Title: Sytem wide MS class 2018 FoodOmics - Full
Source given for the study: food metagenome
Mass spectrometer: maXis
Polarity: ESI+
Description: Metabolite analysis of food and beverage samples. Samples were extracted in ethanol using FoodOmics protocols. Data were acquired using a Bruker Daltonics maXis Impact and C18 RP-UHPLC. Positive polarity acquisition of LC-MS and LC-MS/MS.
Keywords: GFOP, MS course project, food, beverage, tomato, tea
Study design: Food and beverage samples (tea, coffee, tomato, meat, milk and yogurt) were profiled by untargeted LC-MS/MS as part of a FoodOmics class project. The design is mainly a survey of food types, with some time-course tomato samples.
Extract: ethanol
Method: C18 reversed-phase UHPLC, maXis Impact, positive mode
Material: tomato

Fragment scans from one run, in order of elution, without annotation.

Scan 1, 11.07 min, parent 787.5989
m/z (Th)	Relative
187.036	100
787.598	62
184.074	14
784.183	13
188.040	9
623.549	9
205.046	8
784.583	8
624.560	8
785.193	5

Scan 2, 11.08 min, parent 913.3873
m/z (Th)	Relative
745.476	100
746.479	41
747.486	9
489.239	6
467.251	6
748.485	5

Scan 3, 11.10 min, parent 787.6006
m/z (Th)	Relative
187.037	100
787.602	49
623.559	12
188.040	10
184.075	7
205.046	6
624.557	4
784.188	3
785.195	3
785.537	3

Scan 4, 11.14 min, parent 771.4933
m/z (Th)	Relative
771.491	100
769.478	15
489.238	11
467.256	9
327.225	9
491.252	6
170.981	6
206.894	5
469.277	4
768.463	4

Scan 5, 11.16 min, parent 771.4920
m/z (Th)	Relative
771.491	100
769.472	13
489.241	11
327.227	7
467.252	7
491.249	6
195.000	5
170.981	5
469.268	4
325.215	4

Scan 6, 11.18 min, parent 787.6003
m/z (Th)	Relative
187.036	100
787.601	48
623.550	9
205.047	8
188.039	8
624.561	4
184.074	3
785.174	2

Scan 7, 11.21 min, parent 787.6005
m/z (Th)	Relative
187.037	100
787.601	56
623.553	10
188.038	9
205.048	7
624.561	5
184.072	3

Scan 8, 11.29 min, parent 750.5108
m/z (Th)	Relative
148.997	100
623.499	85
747.482	57
750.513	34
624.503	29
601.520	20
748.486	15
746.477	13
602.531	13
467.251	11

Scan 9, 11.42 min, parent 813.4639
m/z (Th)	Relative
745.476	100
746.475	69
747.477	15
467.265	6
746.557	5
743.466	5
489.236	5

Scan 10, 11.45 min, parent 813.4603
m/z (Th)	Relative
745.476	100
746.477	48
747.481	11
170.981	6
467.260	4

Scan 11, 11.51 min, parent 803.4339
m/z (Th)	Relative
745.476	100
746.480	48
800.033	12
747.479	10
800.543	9
803.425	7
489.235	6
170.975	5
301.219	5
801.511	4

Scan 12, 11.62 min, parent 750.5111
m/z (Th)	Relative
148.997	100
623.500	74
747.481	68
750.514	29
601.518	29
602.518	19
624.512	18
748.485	15
167.007	13
467.249	12

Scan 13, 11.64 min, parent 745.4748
m/z (Th)	Relative
745.475	100
489.236	10
467.251	9
148.997	8
301.212	7
170.979	7
325.213	6
465.235	5
623.503	5
443.251	4

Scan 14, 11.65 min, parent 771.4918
m/z (Th)	Relative
771.491	100
769.478	21
489.235	9
170.976	7
325.206	7
768.458	5
467.255	5
327.226	5
491.256	5

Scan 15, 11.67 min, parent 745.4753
m/z (Th)	Relative
745.476	100
489.236	11
148.998	10
467.253	10
301.211	9
170.978	7
325.211	6
601.518	6
623.502	5
465.236	4

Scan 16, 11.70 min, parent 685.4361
m/z (Th)	Relative
685.435	100
317.881	2

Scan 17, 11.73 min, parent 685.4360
m/z (Th)	Relative
685.437	100

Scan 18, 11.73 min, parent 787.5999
m/z (Th)	Relative
187.037	100
787.601	76
124.087	49
623.555	11
188.040	10
125.083	9
624.554	7

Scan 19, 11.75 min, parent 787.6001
m/z (Th)	Relative
187.037	100
787.599	55
124.087	12
188.040	10
623.551	9
184.074	7
205.049	5
624.560	5
785.529	5
125.087	3

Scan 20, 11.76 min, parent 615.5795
m/z (Th)	Relative
615.579	100
226.952	5

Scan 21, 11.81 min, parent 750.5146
m/z (Th)	Relative
148.997	100
747.485	76
623.498	55
750.511	54
601.521	41
624.506	31
746.475	20
602.524	19
748.488	18
467.252	12

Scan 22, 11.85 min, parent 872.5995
m/z (Th)	Relative
745.473	100
872.598	34
746.477	29
747.481	8
226.951	5
216.921	4
467.259	3

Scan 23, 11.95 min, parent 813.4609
m/z (Th)	Relative
745.476	100
746.479	47
747.479	12
691.528	10
559.518	9
743.452	4
560.523	4
467.258	4
149.001	3
317.884	3

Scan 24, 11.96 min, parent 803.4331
m/z (Th)	Relative
745.477	100
746.480	43
747.472	11
301.211	7
559.511	7
216.922	6
800.533	5
489.233	4
325.211	4

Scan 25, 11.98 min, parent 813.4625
m/z (Th)	Relative
745.474	100
746.481	49
691.533	10
747.479	10
559.514	7
467.255	7
216.924	5
489.237	4
692.536	4
148.997	3

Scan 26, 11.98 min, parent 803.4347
m/z (Th)	Relative
745.475	100
746.477	50
747.484	19
803.437	8
800.535	5
801.045	5
301.209	5
559.520	4

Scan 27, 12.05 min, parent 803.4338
m/z (Th)	Relative
745.478	100
746.480	44
747.483	17
801.535	8
803.432	7
465.240	5
489.239	5
226.950	5

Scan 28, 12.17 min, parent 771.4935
m/z (Th)	Relative
771.491	100
769.479	20
489.246	7
325.211	7
226.954	6
327.230	6
467.249	6
491.252	5

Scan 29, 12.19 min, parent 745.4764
m/z (Th)	Relative
745.477	100
489.235	9
325.212	7
467.252	7
301.212	7
148.997	6
465.230	6
623.503	5
170.980	5
743.454	5

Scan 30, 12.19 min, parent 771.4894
m/z (Th)	Relative
771.489	100
769.482	17
327.225	11
489.238	10
195.000	6
325.210	6
768.489	5
467.259	5
